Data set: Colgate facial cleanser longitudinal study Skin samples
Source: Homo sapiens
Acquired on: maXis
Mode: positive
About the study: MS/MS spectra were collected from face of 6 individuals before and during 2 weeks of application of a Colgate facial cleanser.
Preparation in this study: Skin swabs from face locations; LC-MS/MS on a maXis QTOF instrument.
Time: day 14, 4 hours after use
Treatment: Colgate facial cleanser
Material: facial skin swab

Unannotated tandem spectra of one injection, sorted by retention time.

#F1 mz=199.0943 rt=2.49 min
data = {199.092: 100, 143.105: 18, 99.081: 12}

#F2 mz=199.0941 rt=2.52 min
data = {153.102: 100, 174.976: 80, 152.112: 55, 181.123: 54}

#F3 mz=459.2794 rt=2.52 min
data = {459.286: 100, 173.056: 37, 277.132: 30, 282.108: 25, 203.092: 21, 245.090: 21, 203.073: 20, 263.158: 20, 229.032: 20, 321.167: 20, 263.121: 19, 173.086: 17, 227.100: 17, 416.247: 17}

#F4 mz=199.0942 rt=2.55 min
data = {199.096: 100, 154.120: 10, 153.057: 7, 155.067: 6, 139.007: 6}

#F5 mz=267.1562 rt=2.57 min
data = {267.156: 100, 249.109: 37, 249.154: 25, 226.098: 14, 187.076: 9, 251.234: 9, 253.175: 8, 170.071: 8, 231.099: 8, 201.173: 6, 189.152: 6, 187.095: 6, 243.892: 6, 207.102: 5}

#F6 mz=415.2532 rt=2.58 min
data = {415.249: 100, 133.084: 50, 177.110: 24, 89.060: 18, 221.132: 11, 327.200: 8, 371.225: 8, 215.133: 7, 195.128: 6, 325.223: 5, 211.144: 5, 87.040: 5, 283.180: 5, 235.092: 5}

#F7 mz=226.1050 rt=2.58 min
data = {226.109: 100, 85.108: 7, 209.167: 7, 113.023: 6, 197.107: 6, 171.104: 6, 193.016: 5, 95.086: 5, 119.089: 5, 207.218: 4, 83.045: 4, 204.968: 2}

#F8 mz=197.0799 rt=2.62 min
data = {197.081: 100, 121.104: 15, 123.083: 12, 169.019: 12}

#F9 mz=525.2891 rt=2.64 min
data = {219.100: 100, 160.144: 90, 322.103: 90, 255.043: 86, 248.077: 80, 318.097: 78, 133.078: 73, 260.101: 69, 395.990: 69, 506.354: 69, 523.265: 68, 394.172: 66, 137.060: 64, 247.159: 64}

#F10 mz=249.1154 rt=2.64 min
data = {121.043: 100, 230.080: 89, 191.097: 85, 205.110: 83, 203.063: 81, 237.137: 67, 195.091: 62, 158.090: 57, 233.036: 57, 233.057: 57, 207.065: 54, 162.102: 51, 175.092: 51, 233.113: 37}

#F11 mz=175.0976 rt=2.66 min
data = {175.094: 100, 157.085: 31, 97.991: 14, 159.047: 12}

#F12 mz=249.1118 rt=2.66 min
data = {231.107: 100, 109.057: 86, 233.069: 82, 238.163: 62, 207.083: 55, 159.086: 53, 171.082: 53, 216.079: 50, 205.089: 50, 143.081: 49, 227.091: 49, 189.043: 47, 207.072: 44, 204.073: 38}

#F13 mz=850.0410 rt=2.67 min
data = {808.008: 100, 809.005: 15, 236.964: 7, 675.988: 6, 227.927: 5, 339.940: 4, 563.966: 4, 204.121: 4, 564.007: 4, 327.991: 4, 411.077: 4, 451.962: 4, 676.985: 4, 369.092: 4}

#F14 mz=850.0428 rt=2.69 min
data = {808.010: 100, 809.004: 13, 675.984: 11, 299.928: 8, 696.004: 6, 583.980: 5, 605.217: 5, 431.941: 5, 523.951: 5, 543.969: 4, 348.975: 4, 319.041: 4, 563.969: 4, 227.930: 4}

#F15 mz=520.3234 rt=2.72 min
data = {503.311: 100, 520.328: 98, 133.084: 52, 504.306: 32, 181.054: 19, 518.222: 18, 117.090: 16, 261.171: 16, 293.143: 16, 177.110: 15, 321.919: 15, 342.914: 15, 372.153: 14, 377.890: 13}

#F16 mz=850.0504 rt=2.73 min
data = {807.991: 100, 850.051: 46, 675.984: 19, 809.026: 19, 563.959: 9, 359.945: 8, 236.980: 7, 215.125: 7, 431.954: 6, 219.096: 6, 583.955: 5, 367.214: 5, 505.157: 5, 583.983: 5}

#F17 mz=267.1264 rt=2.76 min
data = {249.112: 100, 187.076: 11, 237.102: 11, 149.098: 10, 95.086: 10, 244.068: 9, 265.142: 9, 239.158: 9, 201.128: 8, 101.059: 8, 232.106: 8, 187.118: 7, 161.092: 7, 265.104: 7}

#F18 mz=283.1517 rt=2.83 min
data = {283.151: 100, 243.231: 66, 265.153: 47, 123.078: 41, 248.251: 38, 163.152: 37, 181.157: 33, 156.076: 32, 247.246: 32, 211.093: 29, 219.213: 26, 185.155: 25, 135.108: 24, 165.090: 22}

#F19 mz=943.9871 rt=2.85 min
data = {943.994: 100, 563.171: 19, 186.081: 17, 412.135: 17, 441.123: 17, 445.184: 16, 655.608: 16, 441.230: 15, 181.046: 15, 285.131: 15, 406.167: 15, 658.347: 14, 525.250: 14, 651.311: 14}

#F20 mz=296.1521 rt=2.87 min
data = {257.261: 100, 194.117: 92, 133.080: 88, 279.133: 67, 294.166: 64, 251.192: 60, 236.131: 55, 177.121: 53, 181.036: 51, 265.170: 50, 84.087: 49, 217.125: 44, 87.038: 43, 139.046: 43}

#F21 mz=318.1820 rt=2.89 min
data = {159.095: 100, 301.164: 70, 151.078: 33, 302.144: 24, 270.205: 21, 160.088: 20, 242.193: 19, 223.124: 17, 183.107: 17, 227.171: 16, 235.003: 16, 239.166: 15, 132.080: 15, 271.214: 15}

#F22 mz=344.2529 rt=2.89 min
data = {181.050: 100, 213.156: 53, 185.161: 42, 325.089: 35, 98.028: 31, 90.092: 31, 167.093: 28, 165.079: 27, 302.133: 25, 137.066: 24, 186.165: 23, 233.153: 23, 182.052: 22, 311.179: 21}

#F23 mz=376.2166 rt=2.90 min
data = {245.129: 100, 217.136: 59, 263.142: 34, 211.146: 26, 132.100: 25, 374.250: 19, 373.126: 18, 339.189: 16, 227.171: 15, 357.141: 15, 169.131: 15, 289.179: 15, 243.122: 14, 208.145: 14}

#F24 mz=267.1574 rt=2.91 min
data = {267.156: 100, 249.111: 30, 250.114: 7, 151.111: 3, 127.075: 3, 166.123: 2, 177.165: 2, 231.137: 2, 192.094: 2, 205.089: 2, 226.065: 2, 185.028: 2, 169.074: 2, 250.142: 2}

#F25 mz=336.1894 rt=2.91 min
data = {159.062: 100, 88.046: 85, 260.151: 82, 143.116: 77, 170.192: 74, 171.109: 72, 200.049: 69, 244.971: 68, 189.114: 65, 96.087: 64, 166.083: 62, 197.134: 62, 141.127: 61, 205.028: 61}

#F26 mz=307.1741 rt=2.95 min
data = {301.169: 100, 89.059: 75, 177.113: 74, 143.109: 71, 291.142: 69, 307.170: 67, 205.118: 62, 265.148: 57, 139.042: 56, 243.177: 53, 279.139: 53, 144.081: 52, 289.177: 51, 263.140: 48}

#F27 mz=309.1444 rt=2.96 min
data = {309.145: 100, 139.052: 11, 291.121: 10, 307.157: 7, 206.156: 6, 274.142: 5, 113.089: 5, 249.115: 5, 208.140: 4, 271.149: 4, 293.180: 4, 167.043: 4, 307.225: 4, 290.173: 4}

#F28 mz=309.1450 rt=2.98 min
data = {291.137: 100, 121.039: 85, 170.054: 69, 233.112: 59, 307.061: 52, 179.133: 52, 304.172: 52, 244.181: 51, 251.159: 48, 99.087: 47, 245.081: 45, 232.099: 44, 139.051: 43, 265.171: 43}

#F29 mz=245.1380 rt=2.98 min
data = {190.118: 100, 189.116: 58, 205.134: 56, 227.092: 52, 243.249: 49, 97.095: 45, 227.124: 42, 226.146: 41, 86.095: 37, 161.140: 37, 209.142: 36, 158.965: 33, 209.165: 25}

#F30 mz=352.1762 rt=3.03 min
data = {335.139: 100, 159.090: 26, 350.204: 22, 89.057: 21, 130.066: 21, 320.044: 20, 177.114: 20, 140.050: 18, 307.175: 18, 170.053: 16, 336.251: 16, 160.084: 16, 343.228: 16, 213.158: 16}

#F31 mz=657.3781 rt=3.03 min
data = {199.117: 100, 307.063: 74, 414.258: 73, 295.149: 71, 187.090: 70, 204.039: 61, 293.166: 57, 429.219: 57, 164.940: 56, 479.128: 56, 654.331: 56, 413.091: 54, 172.106: 51, 369.135: 51}

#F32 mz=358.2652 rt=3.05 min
data = {227.181: 100, 199.173: 57, 86.092: 24, 257.077: 21, 244.189: 20, 228.186: 19, 95.087: 18, 89.052: 15, 340.237: 14, 189.054: 14, 199.098: 14, 340.209: 13, 200.177: 13, 225.126: 13}

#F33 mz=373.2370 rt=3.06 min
data = {214.121: 100, 160.131: 49, 221.115: 47, 177.096: 44, 169.098: 31, 274.184: 29, 97.104: 29, 310.156: 27, 171.101: 25, 215.109: 25, 245.187: 25, 130.051: 24, 186.128: 24, 200.138: 24}

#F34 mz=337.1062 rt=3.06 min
data = {139.065: 100, 228.125: 100, 245.125: 76, 302.185: 76, 169.084: 75, 335.211: 66, 209.102: 63, 113.067: 61, 246.154: 59, 319.211: 57, 320.185: 57, 331.245: 53, 130.072: 46, 257.963: 43}

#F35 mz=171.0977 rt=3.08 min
data = {97.096: 100, 125.080: 94, 153.099: 72, 154.099: 39, 109.070: 37, 98.098: 25, 126.097: 25, 126.078: 24, 171.101: 24, 135.078: 20, 155.086: 18, 99.059: 7}

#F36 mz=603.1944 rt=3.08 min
data = {415.185: 100, 415.144: 58, 227.033: 27, 227.065: 20, 263.094: 20, 245.089: 19, 245.064: 18, 209.022: 14, 264.047: 12, 309.099: 12, 413.219: 11, 416.121: 11, 367.077: 10, 211.157: 10}

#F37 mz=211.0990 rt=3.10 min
data = {193.140: 100, 193.172: 88, 109.102: 76, 175.170: 73, 119.076: 70, 194.056: 61, 155.013: 56, 150.110: 46}

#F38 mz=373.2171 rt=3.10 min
data = {211.178: 100, 211.154: 56, 193.165: 40, 109.087: 31, 146.118: 28, 109.058: 27, 175.143: 23, 275.162: 20, 177.101: 20, 200.109: 19, 339.140: 18, 137.061: 18, 135.105: 17, 197.076: 17}

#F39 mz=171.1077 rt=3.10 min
data = {125.093: 100, 97.098: 44, 107.082: 37, 126.095: 24, 93.061: 22, 148.022: 20, 103.033: 20, 135.074: 19, 127.100: 17, 111.074: 15, 155.102: 15, 108.085: 12, 143.100: 9, 83.084: 4}

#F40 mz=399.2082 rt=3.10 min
data = {211.084: 100, 212.088: 17, 321.095: 13, 288.193: 13, 248.977: 11, 199.157: 10, 167.097: 10, 209.056: 9, 330.197: 9, 343.088: 8, 173.086: 8, 301.153: 8, 373.205: 8, 175.096: 7}

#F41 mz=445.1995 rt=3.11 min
data = {445.200: 100, 316.106: 15, 301.171: 11, 343.210: 9, 169.140: 9, 409.180: 9, 171.081: 8, 255.109: 8, 284.125: 8, 316.139: 8, 208.028: 7, 230.087: 7, 398.257: 7, 242.154: 7}

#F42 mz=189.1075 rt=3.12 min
data = {125.090: 100, 172.106: 82, 171.103: 73, 147.110: 46, 164.084: 40, 107.093: 39, 83.075: 38, 98.099: 38, 143.105: 22, 97.099: 11}

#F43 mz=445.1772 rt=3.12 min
data = {316.103: 100, 443.281: 100, 132.090: 95, 239.218: 92, 173.113: 90, 255.125: 85, 201.129: 79, 370.149: 78, 132.070: 76, 214.142: 76, 383.986: 76, 185.040: 69, 361.203: 69, 157.168: 68}

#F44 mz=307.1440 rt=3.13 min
data = {198.146: 100, 285.197: 95, 167.037: 94, 301.189: 90, 166.957: 84, 266.248: 79, 260.095: 74, 109.019: 67, 290.941: 67, 305.195: 62, 148.083: 59, 273.196: 58, 167.076: 57, 216.097: 57}

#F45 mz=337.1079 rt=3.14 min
data = {161.074: 100, 312.186: 99, 283.173: 93, 133.089: 88, 124.970: 85, 255.107: 77, 237.205: 74, 284.111: 62, 292.155: 62, 283.054: 60, 321.141: 49, 313.218: 48, 279.175: 46, 320.173: 46}

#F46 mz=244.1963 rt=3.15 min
data = {244.195: 100, 198.180: 72, 227.133: 30, 198.153: 17, 209.097: 17, 185.116: 13, 163.100: 13, 157.126: 12, 226.215: 12, 169.078: 11, 203.052: 9, 170.057: 8, 130.089: 4, 229.033: 3}

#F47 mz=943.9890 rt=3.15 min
data = {689.710: 100, 316.175: 75, 577.124: 71, 699.412: 70, 123.042: 69, 537.211: 69, 302.156: 64, 255.075: 62, 852.840: 60, 417.039: 55, 619.186: 52, 659.025: 51, 495.178: 49, 503.965: 48}

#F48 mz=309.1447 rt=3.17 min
data = {291.135: 100, 307.160: 21, 229.130: 20, 292.115: 14, 273.120: 14, 165.062: 13, 203.137: 11, 226.124: 11, 171.109: 10, 99.079: 10, 125.094: 9, 303.193: 9, 173.010: 9, 121.062: 9}

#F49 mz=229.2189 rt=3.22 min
data = {184.169: 100, 149.055: 37, 187.057: 19, 195.104: 19, 89.056: 19, 204.965: 19, 125.094: 16, 109.102: 15}

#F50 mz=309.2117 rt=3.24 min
data = {309.211: 100, 265.215: 13, 251.207: 12, 307.157: 12, 307.135: 11, 268.112: 10, 126.050: 9, 191.085: 9, 279.163: 9, 165.069: 8, 285.062: 8, 125.095: 8, 206.161: 8, 307.191: 8}

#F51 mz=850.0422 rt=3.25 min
data = {807.999: 100, 850.046: 28, 808.985: 13, 809.023: 10, 563.957: 6, 675.989: 5, 317.931: 5, 543.958: 5, 254.957: 5, 675.973: 4, 236.958: 4, 484.275: 4, 388.988: 4, 523.948: 4}

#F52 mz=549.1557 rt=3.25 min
data = {549.151: 100, 338.114: 13, 115.958: 11, 220.031: 9, 181.053: 8, 508.976: 7, 234.077: 6, 366.094: 6, 267.134: 6, 435.097: 5, 235.076: 5, 485.257: 5, 534.133: 5, 365.125: 5}

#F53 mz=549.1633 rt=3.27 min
data = {337.104: 100, 338.110: 33, 233.079: 29, 279.080: 26, 169.979: 19, 339.189: 19, 526.490: 17, 263.074: 17, 286.157: 17, 320.909: 17, 533.317: 17, 267.065: 16, 476.295: 16, 363.169: 15}

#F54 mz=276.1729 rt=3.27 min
data = {232.179: 100, 276.174: 56, 247.027: 18, 239.129: 11, 105.075: 11, 99.986: 11, 210.964: 11, 255.122: 8, 123.084: 8}

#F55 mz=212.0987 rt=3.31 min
data = {149.053: 100, 184.133: 24, 165.090: 21, 105.030: 19, 102.964: 15, 148.936: 13, 161.988: 12, 150.055: 4}

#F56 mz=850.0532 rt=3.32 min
data = {807.999: 100, 850.049: 27, 809.007: 20, 675.978: 17, 227.930: 11, 563.981: 11, 655.989: 9, 317.940: 9, 366.201: 8, 451.935: 8, 350.980: 8, 357.046: 7, 224.030: 7, 301.110: 7}

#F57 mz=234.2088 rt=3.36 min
data = {234.208: 100, 186.187: 24, 203.107: 20, 128.123: 17, 194.111: 14, 216.204: 14, 153.051: 13, 213.217: 4, 217.082: 4}

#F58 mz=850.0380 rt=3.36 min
data = {807.999: 100, 675.980: 18, 809.014: 10, 810.021: 6, 583.966: 6, 230.919: 5, 232.923: 5, 808.591: 5, 276.984: 5, 227.004: 4, 543.966: 4, 676.990: 4, 317.944: 4, 543.875: 4}

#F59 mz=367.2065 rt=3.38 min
data = {367.205: 100, 251.121: 68, 293.133: 22, 365.131: 14, 349.166: 13, 310.160: 13, 139.051: 11, 264.207: 10, 101.078: 10, 149.053: 8, 221.134: 8, 291.179: 8, 199.061: 7, 342.161: 7}

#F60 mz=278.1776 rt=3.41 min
data = {232.169: 100, 278.180: 98, 95.089: 27, 136.061: 22, 187.105: 21, 233.187: 19, 151.066: 18, 115.079: 17, 199.161: 16, 237.091: 16, 233.070: 14, 149.019: 14, 167.028: 14, 123.045: 14}
